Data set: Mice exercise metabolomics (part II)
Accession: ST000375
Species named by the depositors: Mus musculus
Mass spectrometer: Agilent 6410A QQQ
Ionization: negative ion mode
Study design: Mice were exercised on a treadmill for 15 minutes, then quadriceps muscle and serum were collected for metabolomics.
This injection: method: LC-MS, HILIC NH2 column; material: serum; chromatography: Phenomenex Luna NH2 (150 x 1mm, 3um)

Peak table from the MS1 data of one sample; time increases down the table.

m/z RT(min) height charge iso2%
311.914 15.29 8.1e2 - -
199.807 15.31 2.1e3 - -
274.881 15.31 9.4e2 - -
198.955 15.31 8.3e2 - -
337.905 15.31 7.1e2 - -
164.839 15.32 1.0e3 - -
195.039 15.32 7.3e2 - -
163.840 15.32 6.9e2 - -
208.076 15.34 8.4e2 - -
155.950 15.34 7.6e2 - -
294.891 15.34 6.9e2 - -
366.889 15.37 1.6e3 - -
306.078 15.37 1.4e3 - -
174.958 15.37 1.2e3 - -
274.885 15.37 9.9e2 - -
227.204 15.37 8.2e2 - -
271.160 15.37 7.8e2 - -
365.893 15.37 7.2e2 - -
265.150 15.37 6.6e2 - -
250.982 15.39 8.3e2 - -
176.897 15.39 8.2e2 - -
159.847 15.42 1.2e3 - -
461.273 15.42 9.5e2 - -
255.828 15.42 8.8e2 - -
327.016 15.42 8.0e2 - -
249.038 15.44 2.2e3 - -
211.934 15.46 9.3e2 - -
290.910 15.47 1.0e3 - -
311.910 15.47 9.3e2 - -
195.034 15.47 8.9e2 - -
261.058 15.49 1.1e3 - -
314.909 15.51 1.4e3 - -
219.847 15.51 7.0e2 - -
325.023 15.52 1.3e3 - -
259.926 15.54 6.9e2 - -
255.827 15.56 8.4e2 - -
129.096 15.56 8.4e2 - -
201.805 15.56 7.8e2 - -
515.290 15.56 7.6e2 - -
199.810 15.57 2.1e3 - -
157.126 15.57 1.7e3 - -
136.895 15.57 1.3e3 - -
59.018 15.57 8.1e2 - -
164.842 15.57 7.2e2 - -
371.248 15.57 7.2e2 - -
431.232 15.59 1.1e3 - -
283.267 15.61 2.2e3 1 -
350.864 15.61 1.0e3 - -
195.039 15.61 8.4e2 - -
461.279 15.61 7.9e2 - -
417.210 15.61 7.7e2 - -
170.838 15.61 7.7e2 - -
193.059 15.61 7.5e2 - -
121.034 15.61 7.2e2 - -
256.243 15.62 8.9e2 - -
274.888 15.62 8.8e2 - -
488.286 15.62 8.4e2 - -
488.967 15.62 8.3e2 - -
501.269 15.64 7.7e2 - -
310.905 15.66 2.1e3 - -
209.069 15.66 7.4e2 - -
299.819 15.67 8.1e2 - -
263.059 15.67 7.5e2 - -
136.938 15.69 1.7e3 - -
489.284 15.69 1.1e3 - -
211.936 15.69 1.1e3 - -
153.874 15.69 6.8e2 - -
174.959 15.71 1.5e3 - -
315.185 15.71 1.3e3 - -
438.968 15.71 1.0e3 - -
285.105 15.71 9.2e2 - -
198.956 15.71 7.5e2 - -
209.936 15.72 1.9e3 - -
297.825 15.72 1.2e3 - -
273.887 15.72 1.1e3 - -
351.184 15.72 8.5e2 - -
301.166 15.72 7.2e2 - -
162.839 15.74 2.1e3 - -
171.141 15.74 1.2e3 - -
335.907 15.74 8.4e2 - -
256.238 15.74 8.1e2 - -
219.849 15.74 6.9e2 - -
170.833 15.74 6.6e2 - -
195.037 15.76 8.8e2 - -
280.986 15.76 8.8e2 - -
356.999 15.76 7.2e2 - -
235.181 15.76 6.8e2 - -
249.038 15.77 2.1e3 - -
283.266 15.77 1.9e3 - -
396.867 15.77 1.1e3 - -
257.822 15.79 1.3e3 - -
268.904 15.81 1.5e3 - -
470.256 15.81 7.1e2 - -
388.972 15.82 1.5e3 - -
461.275 15.82 9.1e2 - -
257.927 15.82 8.0e2 - -
135.899 15.82 7.1e2 - -
503.278 15.84 1.3e3 - -
173.961 15.84 1.2e3 - -
199.808 15.86 1.9e3 - -
